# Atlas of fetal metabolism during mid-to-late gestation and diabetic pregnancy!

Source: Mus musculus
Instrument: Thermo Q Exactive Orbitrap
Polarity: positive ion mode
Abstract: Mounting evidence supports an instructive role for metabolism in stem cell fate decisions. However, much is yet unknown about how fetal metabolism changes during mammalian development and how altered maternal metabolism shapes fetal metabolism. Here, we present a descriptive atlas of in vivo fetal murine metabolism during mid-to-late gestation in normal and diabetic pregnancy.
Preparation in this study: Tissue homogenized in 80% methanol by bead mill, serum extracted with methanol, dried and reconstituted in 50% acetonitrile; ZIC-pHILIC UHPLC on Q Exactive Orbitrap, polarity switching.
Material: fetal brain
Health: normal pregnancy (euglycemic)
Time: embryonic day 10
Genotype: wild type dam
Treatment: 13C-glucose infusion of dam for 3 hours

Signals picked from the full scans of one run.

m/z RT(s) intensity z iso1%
532.3540 82 1.7e6 - -
590.3596 82 1.2e6 - -
518.3385 82 4.7e5 - -
504.3228 85 5.3e7 1 31
487.2956 85 1.6e6 1 29
637.3024 85 1.4e6 1 30
672.3409 85 5.1e5 - -
290.1884 85 5.0e5 - -
334.4778 85 4.7e5 - -
836.5423 85 4.6e5 - -
812.5421 85 3.9e5 - -
788.5437 85 3.3e5 - -
384.9158 85 1.6e5 - -
654.3306 88 1.9e7 1 36
638.3357 88 8.4e6 1 37
376.3413 88 3.0e6 1 26
902.5781 88 2.3e6 1 56
904.5884 88 1.7e6 1 48
680.4794 88 1.5e6 1 40
742.6353 88 1.4e6 1 45
72.7028 88 1.2e6 - -
351.2424 88 1.2e6 3 80
359.3147 88 1.1e6 1 26
389.2530 88 1.0e6 3 72
801.5508 88 1.0e6 1 54
702.2120 88 1.0e6 - -
621.3090 88 9.0e5 1 45
628.1938 88 8.8e5 1 58
766.5342 88 8.6e5 1 50
294.8604 88 8.3e5 3 50
703.2127 88 7.7e5 1 68
776.2307 88 7.7e5 1 64
445.6352 88 5.0e5 3 53
70.9256 88 4.9e5 - -
362.9859 88 4.5e5 - -
527.3360 88 4.5e5 - -
750.5397 88 4.4e5 - -
764.5205 88 4.4e5 - -
663.4516 88 4.3e5 - -
544.3628 88 4.1e5 - -
790.5356 88 4.0e5 - -
72.8143 88 3.9e5 - -
583.3773 88 3.5e5 2 73
876.5580 88 3.5e5 - -
509.2784 88 3.3e5 - -
531.4074 88 3.2e5 - -
716.5201 88 3.1e5 - -
852.2490 88 3.0e5 - -
851.2502 88 3.0e5 - -
568.4563 88 2.7e5 - -
748.5258 88 2.6e5 - -
924.2677 88 2.1e5 - -
350.2062 88 2.1e5 - -
502.3154 91 3.0e7 1 33
338.3409 91 8.0e6 1 24
768.5679 91 5.3e6 1 62
485.2888 91 4.8e6 1 33
782.5675 91 4.2e6 1 57
918.5752 91 3.7e6 1 55
756.5520 91 2.6e6 1 57
808.5832 91 2.6e6 1 49
384.7711 91 2.0e6 2 43
806.5678 91 1.9e6 1 48
810.5982 91 1.8e6 1 47
256.8500 91 1.7e6 3 55
300.1981 91 1.6e6 2 44
780.5525 91 1.1e6 1 53
441.7869 91 1.1e6 2 32
714.6040 91 8.3e5 1 43
419.3147 91 7.7e5 - -
312.3250 91 7.5e5 - -
836.6139 91 6.2e5 1 43
336.3255 91 6.1e5 - -
832.5834 91 6.1e5 1 45
526.3601 91 5.7e5 2 77
830.5672 91 5.4e5 1 45
740.5207 91 5.3e5 1 51
355.3675 91 5.2e5 - -
724.5266 91 4.9e5 1 60
746.6040 91 4.6e5 - -
467.2782 91 4.1e5 - -
754.5363 91 4.0e5 1 61
403.3410 91 4.0e5 - -
350.3257 91 3.9e5 - -
718.5358 91 3.9e5 - -
744.5527 91 3.8e5 - -
482.4046 91 3.7e5 - -
408.3676 91 3.6e5 - -
600.4663 91 3.6e5 - -
424.3622 91 3.4e5 - -
452.3941 91 3.2e5 - -
746.5654 91 3.2e5 - -
341.3044 91 3.2e5 - -
85.3957 91 3.1e5 - -
713.6070 91 2.8e5 - -
81.5055 91 2.4e5 - -
925.2697 91 2.3e5 - -
86.9513 91 2.1e5 - -
84.3961 91 2.1e5 - -
149.0952 91 2.1e5 - -
541.4289 91 2.0e5 - -
81.6180 91 1.9e5 - -
760.5830 93 1.1e7 1 49
732.5521 93 1.0e7 1 43
758.5677 93 9.5e6 1 49
619.6123 93 7.1e6 1 44
734.5666 93 4.7e6 1 52
784.5830 93 4.5e6 1 47
282.4027 93 4.3e6 1 21
282.3284 93 4.1e6 1 20
786.5989 93 3.4e6 1 43
452.3208 93 3.2e6 1 22
706.5366 93 3.2e6 1 45
310.3096 93 3.1e6 1 20
299.2575 93 3.0e6 1 22
591.5809 93 2.8e6 1 49
282.2914 93 2.6e6 1 26
450.3781 93 2.4e6 1 33
730.5365 93 2.4e6 1 49
282.1570 93 2.1e6 1 30
282.2227 93 1.9e6 - -
593.5972 93 1.7e6 1 37
704.5208 93 1.4e6 1 43
466.1745 93 1.4e6 1 24
563.9022 93 1.4e6 2 38
293.1902 93 1.0e6 2 24
391.2835 93 8.1e5 - -
834.5986 93 7.9e5 1 43
362.7580 93 6.1e5 - -
81.3941 93 5.6e5 - -
468.1901 93 5.3e5 - -
394.3520 93 5.3e5 - -
84.5086 93 5.3e5 - -
379.2472 93 5.2e5 - -
766.5591 93 5.1e5 - -
84.2846 93 5.0e5 - -
468.3885 93 4.9e5 - -
337.2002 93 4.8e5 - -
301.3207 93 4.6e5 - -
916.5594 93 4.6e5 - -
373.2942 93 4.5e5 - -
438.3781 93 4.3e5 - -
580.5287 93 4.1e5 - -
72.0439 93 4.1e5 - -
380.3360 93 4.1e5 - -
364.3413 93 3.8e5 - -
589.5651 93 3.7e5 - -
184.1693 93 3.6e5 - -
838.6251 93 3.3e5 - -
804.5521 93 3.1e5 - -
532.3836 93 2.9e5 - -
599.3890 93 2.9e5 - -
70.0651 93 2.7e5 - -
752.5572 93 2.6e5 - -
488.3576 93 2.5e5 - -
728.5207 93 2.5e5 - -
540.4459 93 2.4e5 - -
570.4560 93 2.3e5 - -
563.7287 93 2.2e5 - -
644.4934 93 2.2e5 - -
87.1752 93 2.0e5 - -
149.0230 93 1.8e5 - -
563.5499 96 2.4e8 1 41
284.2940 96 1.7e7 1 22
263.2364 96 4.7e6 1 19
282.2946 96 3.4e6 1 20
271.2262 96 1.9e6 1 15
390.3205 96 1.5e6 1 24
330.2630 96 1.2e6 - -
282.2993 96 1.2e6 - -
288.2528 96 1.2e6 - -
280.3124 96 1.0e6 - -
313.2366 96 9.6e5 - -
617.5964 96 9.3e5 1 42
280.2791 96 9.2e5 - -
297.2416 96 9.1e5 - -
247.2416 96 8.6e5 - -
282.3448 96 8.4e5 1 21
286.2370 96 8.2e5 - -
280.2765 96 8.0e5 - -
302.2319 96 7.9e5 - -
283.2279 96 7.7e5 - -
282.3130 96 7.7e5 - -
422.3464 96 7.1e5 - -
279.1587 96 5.9e5 - -
281.2472 96 5.5e5 - -
440.3208 96 5.4e5 - -
140.8856 96 5.2e5 - -
325.3207 96 5.2e5 - -
295.2260 96 5.1e5 - -
500.3783 96 4.8e5 - -
295.2736 96 4.6e5 - -
498.3629 96 4.5e5 - -
434.7792 96 4.1e5 - -
512.4149 96 4.1e5 - -
767.5632 96 4.0e5 - -
738.5759 96 3.9e5 - -
742.5356 96 3.7e5 - -
267.1948 96 3.7e5 - -
253.2157 96 3.7e5 - -
357.2992 96 3.6e5 - -
392.3362 96 3.5e5 - -
355.2835 96 3.4e5 - -
352.3203 96 3.4e5 - -
398.3103 96 3.4e5 - -
415.3406 96 3.3e5 - -
526.4303 96 3.3e5 - -
426.3419 96 3.1e5 - -
300.2526 96 2.9e5 - -
254.2475 96 2.8e5 - -
557.5038 96 2.8e5 - -
451.1633 96 2.7e5 - -
433.3513 96 2.7e5 - -
84.6201 96 2.7e5 - -
416.2273 96 2.7e5 - -
142.1224 96 2.6e5 - -
272.2221 96 2.5e5 - -
496.4196 96 2.5e5 - -
558.4206 96 2.4e5 - -
299.2487 96 2.3e5 - -
256.1533 96 1.8e5 - -
282.2783 99 5.4e8 1 19
280.2631 99 1.4e8 1 19
561.5344 99 5.1e7 1 39
404.2061 99 3.7e7 1 25
537.5345 99 3.2e7 1 39
256.2630 99 2.9e7 1 16
299.3050 99 2.9e7 1 19
297.2894 99 1.7e7 1 18
387.1794 99 9.7e6 1 23
298.2734 99 6.8e6 1 21
278.2475 99 6.1e6 1 18
316.2839 99 4.9e6 1 20
296.2577 99 4.6e6 1 21
559.5189 99 4.2e6 1 36
314.2682 99 3.2e6 1 18
535.5189 99 3.1e6 1 44
265.2520 99 3.0e6 1 16
387.1922 99 2.2e6 1 22
228.2318 99 2.1e6 1 18
509.5030 99 1.9e6 1 40
384.2948 99 1.5e6 1 19
563.5037 99 1.4e6 - -
563.1926 99 1.2e6 - -
563.5133 99 9.7e5 - -
70.5689 99 9.5e5 - -
442.3368 99 9.4e5 - -
703.5738 99 8.4e5 - -
348.3099 99 7.0e5 - -
269.2108 99 7.0e5 - -
668.4633 99 6.1e5 - -
267.1221 99 6.0e5 - -
273.2895 99 5.8e5 - -
375.3097 99 5.6e5 - -
83.0851 99 5.6e5 - -
336.3100 99 5.5e5 - -
540.5529 99 5.5e5 - -
359.3705 99 5.4e5 - -
300.2891 99 5.4e5 - -
198.1849 99 5.3e5 - -
340.2688 99 5.0e5 - -
270.2422 99 4.8e5 - -
418.1853 99 4.4e5 - -
331.2836 99 4.2e5 - -
368.2998 99 4.0e5 - -
71.0853 99 3.9e5 - -
323.3050 99 3.8e5 - -
678.5050 99 3.7e5 - -
286.2733 99 3.6e5 - -
362.2890 99 3.5e5 - -
444.3307 99 3.5e5 - -
385.7737 99 3.2e5 - -
341.3151 99 3.1e5 - -
226.2162 99 2.7e5 - -
308.2941 99 2.7e5 - -
792.5508 99 2.5e5 - -
420.3676 99 2.4e5 - -
141.1366 99 2.2e5 - -
105.0697 99 2.1e5 - -
400.3050 99 2.1e5 - -
231.1588 99 1.9e5 - -
133.1008 99 1.9e5 - -
118.0651 99 1.8e5 - -
320.2555 99 1.8e5 - -
316.3203 102 1.5e7 1 21
243.1825 102 3.9e6 2 29
282.2274 102 3.9e6 1 19
419.1692 102 2.9e6 1 23
420.2008 102 2.1e6 1 25
282.3344 102 2.0e6 1 20
219.1869 102 2.0e6 1 15
294.2421 102 1.9e6 1 21
436.1956 102 1.6e6 1 30
511.5193 102 1.6e6 1 25
324.2374 102 1.4e6 - -
358.3671 102 1.3e6 - -
283.1169 102 1.3e6 - -
280.2117 102 1.1e6 - -
330.3358 102 1.1e6 - -
312.2525 102 1.1e6 - -
403.1746 102 1.0e6 1 34
309.2264 102 1.0e6 - -
282.2154 102 1.0e6 - -
382.2791 102 9.1e5 - -
481.4720 102 8.9e5 1 39
245.2259 102 8.5e5 - -
282.2437 102 8.4e5 - -
310.2370 102 8.2e5 - -
296.1849 102 7.4e5 - -
292.2263 102 6.9e5 1 25
327.3362 102 6.9e5 - -
280.1363 102 6.9e5 - -
282.3085 102 6.7e5 - -
563.7082 102 6.6e5 - -
524.3700 102 6.2e5 - -
282.3037 102 5.9e5 - -
280.3182 102 5.3e5 - -
283.1531 102 5.3e5 - -
285.2054 102 4.9e5 - -
485.3578 102 3.8e5 - -
91.2861 102 3.6e5 - -
311.2208 102 2.7e5 - -
119.0482 102 2.6e5 - -
326.2319 102 2.6e5 - -
212.2004 102 2.5e5 - -
522.3550 102 2.2e5 - -
70.8198 102 2.0e5 - -
196.1693 102 1.9e5 - -
288.2890 105 4.6e7 1 19
326.2528 105 1.4e6 - -
200.2006 105 1.1e6 - -
279.0931 105 1.0e6 - -
401.1588 105 1.0e6 1 28
266.1958 105 8.1e5 - -
249.1694 105 7.9e5 - -
280.3855 105 7.7e5 - -
282.3232 105 7.6e5 - -
328.2473 105 6.7e5 - -
282.2483 105 5.6e5 - -
242.1745 105 4.1e5 - -
228.1954 105 3.9e5 - -
255.1586 105 3.6e5 - -
520.3386 105 3.6e5 - -
308.2212 105 3.5e5 - -
268.2115 105 3.5e5 - -
181.1220 105 3.0e5 - -
432.2373 105 2.9e5 - -
171.1013 105 2.2e5 - -
258.2787 108 6.4e6 1 20
163.1326 108 2.6e6 - -
251.1850 108 2.0e6 1 12
496.3385 108 1.3e6 1 23
186.1486 108 8.6e5 - -
180.1592 108 8.4e5 - -
329.3154 108 7.6e5 1 26
282.2101 108 6.7e5 - -
276.2320 108 4.7e5 - -
292.2396 108 3.4e5 - -
227.1637 108 3.1e5 - -
282.3172 108 3.1e5 - -
199.1326 108 3.0e5 - -
288.1576 108 2.7e5 - -
115.0754 108 2.5e5 - -
172.1692 108 2.3e5 - -
307.2371 108 1.6e5 - -
230.2475 111 1.6e7 1 14
301.2843 111 4.1e6 1 17
171.1490 111 8.7e5 - -
360.2009 111 6.9e5 - -
212.1643 111 5.2e5 - -
264.2086 111 4.5e5 - -
191.1275 111 4.1e5 - -
371.3260 111 4.0e5 - -
109.1013 111 3.7e5 - -
244.1906 111 3.7e5 - -
272.2579 111 2.9e5 - -
262.1645 111 2.8e5 - -
211.1325 111 2.7e5 - -
258.2702 111 2.7e5 - -
240.2317 111 2.6e5 - -
225.1118 111 2.6e5 - -
229.1430 111 2.6e5 - -
246.1695 111 2.1e5 - -
197.1169 111 2.1e5 - -
241.1906 113 4.0e6 1 15
172.1330 113 2.7e6 1 10
135.1014 113 2.3e6 - -
229.1907 113 1.5e6 - -
343.2946 113 1.4e6 1 19
193.1432 113 1.2e6 - -
210.1696 113 6.8e5 - -
152.1280 113 5.1e5 - -
170.1537 113 5.0e5 - -
434.1803 113 4.1e5 - -
188.1644 113 3.5e5 - -
155.1064 113 3.4e5 - -
215.1275 113 3.3e5 - -
221.1644 113 2.6e5 - -
182.1538 113 2.0e5 - -
302.1955 116 3.6e6 - -
